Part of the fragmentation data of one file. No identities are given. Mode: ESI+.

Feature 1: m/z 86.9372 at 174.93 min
41.038: 8; 43.019: 29; 44.050: 92; 44.993: 46; 45.034: 34; 53.939: 39; 54.938: 8; 55.934: 11; 56.942: 21; 58.959: 7; 69.933: 100; 70.943: 56

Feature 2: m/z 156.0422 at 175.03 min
55.944: 30; 69.033: 19; 71.953: 40; 84.043: 100; 84.070: 7; 96.079: 12; 123.891: 28; 156.041: 65

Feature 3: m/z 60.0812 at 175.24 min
42.034: 22; 43.019: 27; 44.013: 4; 44.050: 100; 45.058: 45; 60.080: 13

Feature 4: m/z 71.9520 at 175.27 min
42.035: 100; 43.952: 13; 44.049: 56; 55.054: 36; 55.935: 24; 56.050: 23; 57.058: 100; 57.515: 5; 71.952: 72

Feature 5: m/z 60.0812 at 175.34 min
43.018: 86; 44.013: 11; 44.050: 100; 45.057: 21; 60.083: 10

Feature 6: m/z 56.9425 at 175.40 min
42.034: 4; 44.997: 9; 56.942: 100

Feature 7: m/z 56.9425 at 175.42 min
42.034: 7; 56.942: 100

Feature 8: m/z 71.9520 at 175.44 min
42.035: 84; 44.050: 69; 55.054: 94; 55.935: 78; 56.049: 45; 56.339: 6; 57.057: 100; 71.952: 82

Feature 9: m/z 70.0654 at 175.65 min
43.955: 9; 53.162: 11; 55.956: 20; 70.065: 100

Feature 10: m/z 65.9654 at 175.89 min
56.966: 24; 56.990: 1; 65.966: 100

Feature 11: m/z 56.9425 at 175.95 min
41.027: 5; 56.942: 100

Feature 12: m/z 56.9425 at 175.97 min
55.935: 100; 56.050: 5; 56.942: 30; 56.965: 28; 57.392: 1

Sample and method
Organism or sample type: Homo sapiens
Acquired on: 6545 Q-TOF LC/MS
Dose: 15 uL injection
Dataset: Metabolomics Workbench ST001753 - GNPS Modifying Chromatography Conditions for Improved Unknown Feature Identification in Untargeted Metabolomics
